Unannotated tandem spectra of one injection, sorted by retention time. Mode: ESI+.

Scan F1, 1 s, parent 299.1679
strong (>30%): 299.1642 91.0537
medium (5-30%): 85.1007 71.0851 57.0695 281.1536 103.0749 159.0107 117.0906 105.0694 185.0261 281.1189 97.1006 253.1949 83.0850 177.0210 133.0642 121.1009 253.1585 95.0850 69.0695 135.1163

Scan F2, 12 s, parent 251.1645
strong (>30%): 233.1527 191.1062 205.1215 233.1156 195.1012 191.1423 219.1374 177.1267 191.0699 205.0856 149.0959 177.0902 205.1584 95.0851 209.1159 163.0749 187.1109 233.0783 173.1319 159.1162 163.1109 109.1007

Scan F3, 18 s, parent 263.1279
strong (>30%): 203.1061 245.1161 217.1216 245.1525 203.1426 203.0686 179.0331 175.1115 189.0906 189.1268
medium (5-30%): 245.2251 135.1162 217.0848 231.1015 121.1011 189.1625 217.1591 245.0788 147.1164 161.0958 203.1792 175.0743

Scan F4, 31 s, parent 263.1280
strong (>30%): 203.1060 245.1159 217.1214 245.1520 189.0904 203.1427 179.0334 203.0693 217.0851 231.1374 217.1582 231.1013 189.1264
medium (5-30%): 95.0850 175.1111 245.2251 189.1627 161.0955 133.1006 245.0782 227.1056 175.0748

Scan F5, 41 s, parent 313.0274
strong (>30%): 313.0260 233.0692 251.0798
medium (5-30%): 207.0537
weak (<5%): 231.0535 163.0275 181.0381 234.9614 274.0954 249.0644 225.0651 295.1335

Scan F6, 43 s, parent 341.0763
strong (>30%): 261.1176 341.0742
weak (<5%): 217.0914

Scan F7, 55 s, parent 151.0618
strong (>30%): 128.0187 151.0605
medium (5-30%): 146.0293 100.0238 105.0027 118.0344
weak (<5%): 110.0081 123.0800 123.0133 123.0390 120.0883

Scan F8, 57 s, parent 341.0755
strong (>30%): 261.1177 341.0746
weak (<5%): 217.0914 323.1285

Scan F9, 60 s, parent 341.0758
strong (>30%): 261.1179 341.0748
weak (<5%): 217.0917 323.1275 209.1035 295.1342

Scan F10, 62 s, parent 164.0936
strong (>30%): 164.0927
medium (5-30%): 146.0394
weak (<5%): 137.0341 147.0469 136.0755 140.0616 119.0283

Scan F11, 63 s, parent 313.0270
strong (>30%): 313.0259 233.0692 251.0797
medium (5-30%): 207.0536
weak (<5%): 231.0536 163.0274 234.0725 181.0379 252.0834 274.0955 189.0429 249.0646 295.1314

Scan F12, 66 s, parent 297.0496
strong (>30%): 217.0916 297.0486
medium (5-30%): 235.1023
weak (<5%): 191.0762 122.0710 279.1046 114.0658 279.1367 258.1190

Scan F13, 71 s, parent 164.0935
strong (>30%): 164.0927
weak (<5%): 136.0751 140.0616 146.0596

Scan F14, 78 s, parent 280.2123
strong (>30%): 280.2137 204.1590
medium (5-30%): 262.2009
weak (<5%): 128.1065 186.1484 262.1120 136.0614 146.1174 160.1328 262.0714

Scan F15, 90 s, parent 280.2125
strong (>30%): 280.2132 204.1589
medium (5-30%): 262.2007
weak (<5%): 234.0729 252.0834 128.1066 186.1484 146.1171 262.1050 204.1240 208.0576 233.0693 160.1331

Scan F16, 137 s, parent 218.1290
strong (>30%): 218.1295 56.0491 97.0755 187.0861 158.1171
medium (5-30%): 159.0911 125.0704 99.0911 146.0597 177.1019
weak (<5%): 70.0648 58.0647 203.1049 140.1065 163.0861 182.1172 161.0705 118.0645 114.0658 200.0686 86.0958 158.0591

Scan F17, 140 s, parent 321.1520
strong (>30%): 321.1504 303.1407
medium (5-30%): 304.1445

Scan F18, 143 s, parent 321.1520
strong (>30%): 321.1497 303.1403
medium (5-30%): 304.1441

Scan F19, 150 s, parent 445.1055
strong (>30%): 445.1046 365.1479
medium (5-30%): 366.1514
weak (<5%): 321.1219 277.0956 233.0695

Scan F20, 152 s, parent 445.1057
strong (>30%): 445.1041 365.1476
medium (5-30%): 366.1510
weak (<5%): 321.1215 277.0954 233.0692 251.0798

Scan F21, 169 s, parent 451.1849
strong (>30%): 433.1618 70.0653 158.0955 89.0597 250.1733 297.0606 389.1735 199.7694 248.0299 372.9561 347.2082 53.9196

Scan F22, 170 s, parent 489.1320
strong (>30%): 489.1302 409.1738
medium (5-30%): 410.1772
weak (<5%): 365.1476 277.0952 321.1221 233.0690 251.0796 303.1107 259.0843

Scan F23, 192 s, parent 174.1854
strong (>30%): 174.1846
weak (<5%): 118.1219 146.0594

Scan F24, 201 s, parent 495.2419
strong (>30%): 495.2436
weak (<5%): 437.2378 437.1972

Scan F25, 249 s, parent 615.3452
strong (>30%): 615.3441
medium (5-30%): 614.3417

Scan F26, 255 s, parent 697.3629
strong (>30%): 697.3586

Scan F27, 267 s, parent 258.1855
strong (>30%): 258.1849
weak (<5%): 216.0890 227.0847 201.1272

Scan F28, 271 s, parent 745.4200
strong (>30%): 745.4167

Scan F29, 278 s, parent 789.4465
strong (>30%): 789.4427
weak (<5%): 789.6242

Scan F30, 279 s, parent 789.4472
strong (>30%): 789.4425
weak (<5%): 789.5659 789.6237

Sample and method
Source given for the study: environmental samples
Mass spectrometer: LTQ Orbitrap Elite
Run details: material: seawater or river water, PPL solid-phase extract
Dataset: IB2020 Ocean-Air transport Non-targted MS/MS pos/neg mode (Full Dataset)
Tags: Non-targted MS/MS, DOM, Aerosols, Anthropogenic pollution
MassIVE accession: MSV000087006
